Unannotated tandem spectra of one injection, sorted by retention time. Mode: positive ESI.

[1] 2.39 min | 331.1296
85.0229:3 149.0565:72 150.0599:7 150.0897:3 151.0720:13 152.0881:4 154.0855:7 155.0803:2 169.0837:4 182.0618:6 243.1124:4 251.1265:2 253.1022:4 253.1406:4 255.1330:8 257.1483:2 283.1307:8 286.1511:2 288.1621:3 298.1530:7 301.0786:3 316.1086:2 329.1153:4 331.1298:100

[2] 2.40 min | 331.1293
105.0247:4 123.0760:3 149.0571:100 151.0567:3 151.0774:5 182.0629:3 209.1512:4 298.1566:3 329.2145:6 331.1301:67

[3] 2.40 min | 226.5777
88.0370:4 120.0068:14 120.0749:16 122.0229:15 123.0293:25 149.0764:5 150.0860:18 151.0837:12 152.0866:11 152.9886:5 153.9948:8 166.0661:100 167.0683:6 168.0991:8 181.0368:13 182.0451:32

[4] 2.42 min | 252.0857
117.0304:3 145.0251:12 177.0522:100 178.0558:12

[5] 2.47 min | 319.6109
76.0326:9 84.0391:28 85.0404:12 94.0275:16 105.0274:9 106.9782:15 130.0464:26 142.0284:9 145.0554:9 149.0799:7 152.0854:37 164.0872:7 165.0943:16 166.0641:10 173.0894:7 199.0629:10 210.0116:22 213.1130:7 243.0402:15 271.1607:9 275.1200:6 285.1420:76 286.1471:14 299.1614:9 300.1664:100 301.1685:15 311.0997:9 312.0907:9

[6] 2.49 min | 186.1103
76.0315:10 83.0791:100 84.0854:5 111.0757:75 112.0782:4 139.1177:3 163.1107:4 167.0607:3 167.1028:4 168.1009:5 186.1096:67

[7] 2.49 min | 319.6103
76.0299:29 85.0230:57 125.0985:30 130.0626:100 136.0681:34 149.0804:38 152.0849:88 153.0876:47 176.0691:42 181.1208:30 192.8920:42 210.0143:41 228.0815:33 235.1348:29 240.0853:37 242.1419:29 243.0442:27 259.0478:27 260.0870:54 271.1693:29 285.1407:59 299.1716:27 300.1691:80 300.1813:88 301.1021:29 302.1098:30 302.1488:48 310.0922:30

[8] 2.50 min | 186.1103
76.0327:13 83.0793:90 84.0832:6 111.0766:100 144.9890:4 163.1113:4 167.1050:6 168.1001:3 186.1105:97

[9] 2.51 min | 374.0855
149.0548:7 166.0917:5 197.1187:6 198.0509:100 199.0197:5 199.0535:12 248.0853:3 330.0632:3 374.0831:34

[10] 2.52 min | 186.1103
83.0542:6 83.0795:89 84.9556:7 107.0816:5 110.0627:7 111.0769:100 123.1045:8 125.9782:5 126.0850:8 141.0840:7 141.1100:8 144.0961:5 144.8738:5 155.0267:5 163.1094:16 167.1012:12 181.9518:5 186.1081:78

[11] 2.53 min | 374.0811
149.0548:15 155.0686:6 174.0920:9 175.0623:8 181.0454:8 182.1215:8 189.1229:6 193.0439:8 195.0624:10 196.0694:16 196.1063:9 197.1215:18 198.0510:100 209.1476:8 226.1048:8 241.1220:6 269.0090:6 275.0791:6 284.9594:8 314.2073:6 315.0699:6 316.0842:6 328.0057:9 328.8756:6 332.1038:7 356.2296:9 361.1707:6 374.0757:9

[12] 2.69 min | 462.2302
98.9804:8 152.0749:9 211.0618:14 227.1303:16 231.0773:10 233.1575:9 234.1187:11 235.1742:9 241.1809:9 249.1102:19 251.1164:10 264.0877:13 265.0990:9 267.1222:26 269.1786:9 279.0998:9 284.1264:19 286.2088:11 287.1293:40 287.2106:10 288.2043:12 297.9620:10 353.4356:8 357.0802:11 367.0178:9 381.1223:9 414.0742:11 462.2307:100

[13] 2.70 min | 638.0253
175.1102:6 201.1162:9 214.0779:13 232.0878:19 285.2155:7 300.1636:13 303.1749:7 313.1423:7 314.1509:11 331.1357:12 331.1645:11 333.1470:16 470.1832:7 486.3066:20 543.3192:13 571.8184:12 572.3229:7 575.1863:28 590.3394:7 613.3732:9 629.3243:10 632.0272:8 632.0589:9 632.6844:13 633.0179:7 633.3815:6 636.3383:9 638.0244:100

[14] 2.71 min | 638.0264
175.1168:6 214.0840:21 232.0943:11 285.1505:10 287.0928:12 300.1660:7 303.1650:9 313.1518:17 331.1373:16 333.1476:15 337.1117:11 444.2465:15 465.7385:7 486.2923:8 515.7814:6 543.3246:12 571.8124:11 575.1790:25 576.1803:13 577.1628:8 613.3843:10 613.8690:9 628.8273:7 629.3199:8 632.0145:11 632.3535:10 632.6893:10 638.0237:100

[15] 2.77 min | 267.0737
79.0528:13 98.0155:39 101.0907:12 105.0613:12 116.9918:14 130.0454:15 149.0959:22 153.0505:14 161.1300:12 165.0481:20 173.0887:13 185.0906:12 187.1448:16 192.0387:27 192.0731:17 193.0460:26 207.0987:48 221.0659:15 221.1117:32 225.1064:31 229.0749:13 236.0798:19 249.0505:14 249.1145:57 249.1485:32 250.0510:12 265.0987:21 267.0727:100

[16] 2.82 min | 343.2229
85.0234:5 105.0277:3 112.0364:2 116.0659:3 117.0676:2 121.0966:2 140.0998:2 144.1008:2 147.1135:2 163.0715:13 165.0958:2 169.0840:2 181.0989:2 183.1128:5 208.9968:2 245.0724:2 256.1343:2 257.1104:2 259.1656:2 281.1888:2 284.1492:2 287.1887:2 289.0934:2 325.1127:3 327.2073:2 340.9949:3 341.1545:2 343.2229:100

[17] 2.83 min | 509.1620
136.0746:4 149.0826:6 149.1295:4 152.0847:16 165.0944:4 170.0872:5 213.0898:10 243.0493:5 249.1745:4 255.1374:10 281.1478:8 282.1600:7 285.1389:40 286.1477:17 299.1612:6 299.1924:10 300.1660:100 301.1758:8 309.1357:5 316.1986:5 325.0968:8 337.1083:6 337.1944:4 403.8249:6 407.1139:6 475.2771:6 491.2557:5 509.1629:73

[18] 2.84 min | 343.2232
85.0199:3 101.0913:1 105.0237:2 112.1032:2 128.0434:1 133.0711:2 140.1025:3 163.0735:12 165.0991:2 170.0518:2 181.0766:1 212.9880:2 214.0535:3 229.1200:1 238.1900:2 264.0726:1 282.2840:1 283.0826:2 288.8917:2 301.0967:2 307.1932:2 323.0774:2 324.1911:2 324.2232:2 326.2367:3 341.1088:1 341.1944:1 343.2222:100

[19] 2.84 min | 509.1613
136.9950:12 166.0888:10 182.0567:12 209.1303:9 221.1545:13 239.1752:9 242.1159:14 257.1523:11 267.1883:10 270.1213:10 273.0301:12 274.2120:9 280.0030:14 284.1625:18 285.1419:67 285.2153:12 297.2209:11 300.1652:100 301.1564:15 301.1846:9 320.0315:10 350.2259:10 384.1447:11 403.2198:11 461.1892:10 506.2022:10 507.2498:11 509.1621:79

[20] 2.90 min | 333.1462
85.0231:3 120.0773:3 135.1100:2 136.0729:2 149.0563:46 150.0615:8 150.0873:15 151.0967:5 152.0860:15 168.1016:3 171.1408:2 180.0465:2 182.0605:31 183.0668:2 184.0632:2 185.0424:2 200.0897:2 253.1995:2 254.1436:1 271.2041:2 283.2012:2 300.1646:14 301.1666:3 315.1288:2 330.2244:2 331.2329:8 333.1455:100

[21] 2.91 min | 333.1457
105.0287:1 136.0718:2 149.0566:39 150.0614:3 150.0868:8 151.0946:4 152.0874:6 166.0375:1 168.1000:2 182.0615:19 183.0618:4 248.0815:2 291.1197:1 299.1541:2 300.1620:6 331.1376:1 331.2184:3 333.1459:100

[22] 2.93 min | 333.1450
105.0270:3 128.9829:4 131.0827:3 149.0563:100 150.0613:7 150.0832:4 182.0621:13 190.9839:3 295.2003:3 300.1653:5 331.1271:7 331.2251:3 333.1453:35

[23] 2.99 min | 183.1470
81.0626:8 85.0580:12 123.0351:7 123.1134:6 141.9520:12 152.0171:10 156.1353:100 157.1364:6 159.0536:8 161.0854:6 165.0864:6 179.1018:6 183.1457:51

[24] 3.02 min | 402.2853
85.0163:5 109.0612:4 140.0634:4 143.0305:5 151.0428:4 157.0505:5 157.1227:4 160.0283:5 162.1200:6 177.1145:4 184.1695:5 188.1530:5 191.1021:5 194.9931:4 200.0336:4 209.1226:4 215.0869:4 223.0695:5 223.1783:7 229.0818:38 230.0858:4 295.1875:4 334.1921:6 351.2493:4 399.9114:5 400.2142:6 400.2729:21 402.2810:100

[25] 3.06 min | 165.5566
84.9537:56 100.0576:47 125.0633:43 126.0605:30 138.0676:100 143.9955:42 148.0690:35 151.0393:30 152.9589:24 154.0427:28 155.0527:66 157.0461:63 164.0559:33

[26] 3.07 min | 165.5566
79.0476:18 123.0408:100 125.0508:22 125.9857:15 126.0620:17 143.0513:29 143.9930:29 149.0111:22 162.0062:20

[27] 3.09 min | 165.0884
84.9507:3 123.0158:5 123.0385:47 137.0518:6 143.9978:6 147.0811:9 153.0252:5 165.0878:100

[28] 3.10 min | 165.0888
79.0476:4 123.0387:35 124.0430:5 143.9933:4 156.0629:4 162.0087:8 165.0883:100

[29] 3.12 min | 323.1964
75.0889:9 84.0267:7 127.0193:7 141.0856:10 149.0553:8 152.9756:10 153.0946:8 159.0740:7 166.0870:15 171.0790:10 174.0967:7 177.0703:7 184.0870:9 189.0715:7 194.0013:6 214.1279:12 238.0285:13 261.0952:11 270.1066:9 279.0106:7 281.1364:8 283.0310:7 287.2405:8 289.0937:9 289.1426:7 299.0854:8 305.1265:8 323.1978:100

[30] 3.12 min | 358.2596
105.0321:9 111.0767:7 123.0442:11 137.1266:13 154.0774:7 161.1310:9 163.0743:33 182.1175:8 198.0594:7 206.9786:9 216.0557:8 216.1451:9 239.1269:15 259.9771:11 263.1324:8 263.2274:8 276.1640:8 280.8665:7 281.1745:9 282.1758:8 285.1801:7 301.1674:7 320.9265:8 327.0385:9 340.2403:9 347.0536:7 356.2447:7 358.2577:100

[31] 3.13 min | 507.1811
152.0834:16 159.1085:8 162.9956:11 165.0959:13 208.1289:9 253.1077:12 277.1940:8 284.1338:11 285.1471:29 299.1641:8 300.1660:80 301.1390:8 301.1688:46 302.1511:16 329.2068:20 331.1969:9 333.2704:10 334.1446:8 384.1668:13 407.0571:8 407.9544:11 448.8566:9 450.0885:8 453.3059:9 492.1102:11 504.2092:9 505.2625:11 507.1844:100

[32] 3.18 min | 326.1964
85.0228:6 128.0650:1 141.0186:1 144.1002:2 163.0784:1 165.0349:1 165.0901:10 167.8201:1 181.0482:1 183.0983:22 184.1027:4 195.0738:1 213.1252:1 227.0533:1 233.1758:1 234.0273:1 263.0924:1 267.1207:28 268.1249:4 269.9066:1 284.9435:1 285.1324:1 291.1956:2 303.0287:1 309.0991:1 314.0827:1 326.1966:100

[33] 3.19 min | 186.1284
75.0192:5 77.0004:4 79.0165:4 93.0258:5 95.0094:6 127.0920:3 135.0024:4 139.1132:6 145.1037:18 146.1149:5 163.1127:100 165.1057:5 171.0583:4 181.1176:17 182.1210:3 186.1292:17

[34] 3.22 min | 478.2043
111.1099:8 155.0844:8 158.1142:11 215.0702:7 225.1790:9 241.1057:6 242.1944:11 249.2038:10 271.0126:8 272.9385:8 282.8192:6 302.1386:7 302.1727:100 303.1793:18 304.1773:6 308.0641:10 309.0238:7 343.9990:9 371.0060:8 371.0749:10 373.1569:6 374.0911:6 392.1151:6 396.4747:10 421.8388:7 438.7358:6 450.1522:7 457.2938:6

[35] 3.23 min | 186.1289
79.0162:7 89.0348:8 93.0284:14 107.0486:15 121.0607:6 127.0933:24 132.0225:7 134.1640:5 143.0837:7 145.1016:58 145.9360:6 163.1121:100 164.1137:4 181.1233:40 186.1262:29

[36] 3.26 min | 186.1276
75.0207:4 79.0162:5 83.0808:4 89.0339:9 107.0482:5 127.0901:21 131.0775:5 144.9187:4 145.1007:15 146.0245:6 163.1112:100 164.1106:8 165.1110:3 181.0062:5 181.1239:21 183.1371:4 186.1274:21

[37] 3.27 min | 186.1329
75.0176:11 90.9453:6 93.0332:10 99.0567:4 103.0526:3 114.9496:4 121.0637:5 127.0902:16 128.0905:5 143.9676:5 145.1024:19 162.9869:3 163.1128:100 164.1147:7 181.0133:4 181.1230:34

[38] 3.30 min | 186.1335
75.0200:5 77.9997:7 79.0151:6 89.0346:5 93.0292:9 99.0592:5 123.0749:5 127.0899:40 135.0840:8 144.9876:4 145.1040:22 146.0918:4 158.0402:8 162.8326:4 163.0051:6 163.1131:100 164.1197:13 165.1056:5 181.1233:52

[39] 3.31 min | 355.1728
83.0767:7 85.0205:8 97.9900:7 102.0485:6 131.0783:11 132.0880:5 137.1290:6 153.1271:7 162.9991:17 177.1251:7 182.0800:7 190.0168:9 199.0203:80 200.0209:11 215.1788:7 217.0310:14 235.1528:8 251.0139:6 274.1432:14 275.9390:9 277.1671:7 279.1577:6 286.8939:7 287.9094:7 293.2009:7 331.0414:6 353.2833:6 355.1762:100

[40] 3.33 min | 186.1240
75.0167:3 84.9525:3 89.0376:3 127.0884:12 128.0952:5 135.0777:7 145.1001:42 163.1125:100 164.0624:4 181.1252:31 186.1260:18

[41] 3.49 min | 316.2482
85.0221:6 105.0278:4 149.0569:100 150.0581:13 179.1080:5 203.1381:4 245.1575:3 246.0755:5 253.1831:3 257.1814:9 257.2298:4 261.9858:3 273.1222:3 292.0448:4 299.0475:4 314.2357:5 316.2507:53

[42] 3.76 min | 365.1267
131.0896:56 132.9852:40 158.0268:58 164.9133:42 172.9428:42 173.1285:50 177.0868:54 196.1344:100 219.1367:40 243.0960:33 251.0876:42 267.0595:81 313.1849:60 314.0104:69 323.9343:33 356.9905:33

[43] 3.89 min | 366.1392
85.0171:12 149.0385:11 151.9799:16 257.0212:9 300.8737:9 303.8755:13 313.0059:16 335.1989:9 364.1749:13 366.1427:100

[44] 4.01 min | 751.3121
173.0376:5 269.2291:4 331.0337:3 337.1141:13 357.2642:5 426.8884:4 433.4051:4 437.1953:100 437.2577:6 438.2004:26 600.7864:3 621.9371:5 644.0066:3 664.9774:4 697.3181:7 701.3181:3 710.6868:4 749.4535:4

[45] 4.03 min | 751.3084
113.0521:4 156.9853:10 216.0198:7 217.0398:5 289.2268:9 437.1373:10 437.1912:100 437.8746:4 438.1953:39 439.2054:4 441.1758:4 462.7717:5 514.0630:4 520.7267:4 536.5112:4 540.8434:5 577.1061:4 611.0173:7 614.5407:6 616.9500:5 620.7316:10 623.9526:7 692.9620:5 715.1100:5 729.6249:4 730.7430:5 748.0379:5 749.1554:4

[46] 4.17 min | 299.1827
89.0523:3 95.0829:4 121.0957:3 172.1770:5 181.9844:2 182.9236:2 196.9544:4 212.9346:3 217.1913:3 226.9247:2 230.8699:5 232.9259:3 247.0612:3 248.2489:3 260.0779:2 265.1907:4 280.2303:3 297.2443:3 299.1827:100

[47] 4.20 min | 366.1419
183.0765:29 207.0157:50 269.0957:22 270.8846:28 301.1705:29 318.1693:33 334.1394:27 343.1645:40 344.0468:31 366.1398:100

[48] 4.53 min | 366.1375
137.0062:15 215.0314:15 229.0913:12 233.0347:18 292.0172:12 307.2108:15 334.8211:15 366.1397:100

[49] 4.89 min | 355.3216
77.0024:9 97.0955:6 99.1132:10 111.1121:6 127.0894:7 131.0847:18 132.0840:8 135.0783:9 141.0928:7 147.0766:9 148.0769:6 162.0638:6 169.9443:6 228.1198:7 238.9689:6 245.2400:8 285.1112:6 285.2633:15 311.2734:6 313.2905:30 314.2889:13 331.3029:100 332.3051:38 333.3053:10 335.0555:6 337.2680:6 349.3118:15 353.2824:7

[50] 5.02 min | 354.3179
75.0211:6 76.9992:7 79.0140:8 95.0112:9 99.1171:11 101.0345:8 113.0722:8 117.0715:19 129.0708:14 131.0886:15 145.1054:6 149.1038:10 263.2394:6 285.0903:6 285.2480:5 295.2854:5 296.2783:5 297.0122:9 309.0419:7 313.2879:26 314.2944:7 331.3022:100 332.3056:46 333.2948:10 334.2924:6 349.3371:7 350.3302:7 354.3191:51

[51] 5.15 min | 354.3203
76.9994:8 99.0556:14 103.0504:8 115.0525:9 117.0677:12 121.0869:6 123.1110:6 127.0880:9 132.0921:7 139.1106:6 142.0640:7 145.1114:7 147.0815:25 149.0951:7 181.1503:6 208.0492:6 255.0778:6 293.2657:10 310.2873:10 313.2920:46 325.2021:6 328.9330:6 330.8836:11 331.3049:100 332.2984:10 336.2429:7 338.3379:25 354.3171:19

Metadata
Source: Homo sapiens
Mass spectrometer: maXis
Study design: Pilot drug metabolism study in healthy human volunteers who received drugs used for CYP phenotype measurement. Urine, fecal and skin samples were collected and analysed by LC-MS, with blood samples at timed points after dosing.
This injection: material: urine; clinical group: healthy
Study: DrugMetabolism
Accession: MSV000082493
